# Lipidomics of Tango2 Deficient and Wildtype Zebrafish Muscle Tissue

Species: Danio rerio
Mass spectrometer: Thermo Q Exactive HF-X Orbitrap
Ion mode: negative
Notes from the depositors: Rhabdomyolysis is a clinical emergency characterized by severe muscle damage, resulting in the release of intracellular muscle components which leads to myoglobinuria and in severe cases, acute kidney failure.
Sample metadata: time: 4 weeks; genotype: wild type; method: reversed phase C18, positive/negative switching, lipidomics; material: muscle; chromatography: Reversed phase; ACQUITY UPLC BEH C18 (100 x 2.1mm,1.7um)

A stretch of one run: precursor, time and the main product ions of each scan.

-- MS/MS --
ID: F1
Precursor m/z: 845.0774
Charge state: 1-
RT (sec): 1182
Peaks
- m/z 194.153 intensité 29
- m/z 318.282 intensité 25
- m/z 334.150 intensité 25
- m/z 845.071 intensité 100

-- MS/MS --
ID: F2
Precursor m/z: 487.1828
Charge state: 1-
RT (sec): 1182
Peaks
- m/z 54.900 intensité 8
- m/z 73.040 intensité 70
- m/z 173.058 intensité 12
- m/z 226.847 intensité 9
- m/z 259.107 intensité 100
- m/z 487.184 intensité 62

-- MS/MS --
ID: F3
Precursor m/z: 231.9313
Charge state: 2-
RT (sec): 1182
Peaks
- m/z 84.938 intensité 24
- m/z 99.925 intensité 78
- m/z 100.932 intensité 33
- m/z 115.920 intensité 58
- m/z 116.928 intensité 43
- m/z 127.870 intensité 100
- m/z 129.936 intensité 31
- m/z 142.943 intensité 25
- m/z 143.951 intensité 48
- m/z 144.923 intensité 22
- m/z 159.859 intensité 28
- m/z 175.941 intensité 85
- m/z 181.897 intensité 62
- m/z 185.950 intensité 23
- m/z 186.935 intensité 35
- m/z 187.942 intensité 51
- m/z 204.884 intensité 30
- m/z 218.634 intensité 35

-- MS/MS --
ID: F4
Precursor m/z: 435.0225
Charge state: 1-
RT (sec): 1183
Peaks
- m/z 60.941 intensité 1
- m/z 152.995 intensité 1
- m/z 301.703 intensité 1
- m/z 306.999 intensité 1
- m/z 327.006 intensité 2
- m/z 347.014 intensité 2
- m/z 367.018 intensité 1
- m/z 395.012 intensité 1
- m/z 415.016 intensité 3
- m/z 435.023 intensité 100

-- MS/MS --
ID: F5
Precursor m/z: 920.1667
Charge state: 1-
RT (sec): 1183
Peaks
- m/z 243.118 intensité 42
- m/z 301.709 intensité 100
- m/z 625.437 intensité 41
- m/z 702.832 intensité 44
- m/z 920.167 intensité 75

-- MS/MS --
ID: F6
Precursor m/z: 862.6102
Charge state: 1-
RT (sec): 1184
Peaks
- m/z 129.922 intensité 44
- m/z 213.015 intensité 49
- m/z 219.036 intensité 65
- m/z 219.061 intensité 100

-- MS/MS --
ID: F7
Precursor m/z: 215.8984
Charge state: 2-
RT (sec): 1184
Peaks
- m/z 125.872 intensité 100
- m/z 126.881 intensité 9
- m/z 157.863 intensité 31

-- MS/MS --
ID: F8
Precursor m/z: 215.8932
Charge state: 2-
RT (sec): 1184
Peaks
- m/z 125.872 intensité 100
- m/z 126.881 intensité 8
- m/z 157.863 intensité 30
- m/z 170.870 intensité 4

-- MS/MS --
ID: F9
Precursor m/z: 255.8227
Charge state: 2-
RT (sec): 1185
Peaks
- m/z 219.846 intensité 100

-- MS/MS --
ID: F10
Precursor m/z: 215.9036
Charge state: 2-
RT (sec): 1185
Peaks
- m/z 125.872 intensité 100
- m/z 126.881 intensité 7
- m/z 157.863 intensité 30
- m/z 170.871 intensité 5

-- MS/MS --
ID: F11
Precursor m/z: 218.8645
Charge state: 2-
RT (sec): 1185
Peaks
- m/z 60.674 intensité 27
- m/z 61.987 intensité 50
- m/z 127.869 intensité 34
- m/z 128.869 intensité 36
- m/z 129.867 intensité 64
- m/z 160.841 intensité 69
- m/z 170.988 intensité 29
- m/z 172.883 intensité 41
- m/z 174.990 intensité 98
- m/z 175.037 intensité 41
- m/z 178.992 intensité 37
- m/z 184.877 intensité 28
- m/z 198.982 intensité 59
- m/z 199.000 intensité 42
- m/z 201.834 intensité 85
- m/z 201.880 intensité 35
- m/z 202.887 intensité 33
- m/z 216.974 intensité 100

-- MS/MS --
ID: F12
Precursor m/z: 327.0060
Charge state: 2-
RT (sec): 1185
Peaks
- m/z 50.872 intensité 1
- m/z 55.619 intensité 1
- m/z 60.591 intensité 2
- m/z 67.352 intensité 1
- m/z 109.368 intensité 1
- m/z 159.549 intensité 1
- m/z 178.068 intensité 1
- m/z 203.440 intensité 2
- m/z 218.984 intensité 8
- m/z 286.551 intensité 1
- m/z 286.991 intensité 9
- m/z 307.001 intensité 24
- m/z 318.247 intensité 1
- m/z 327.006 intensité 100
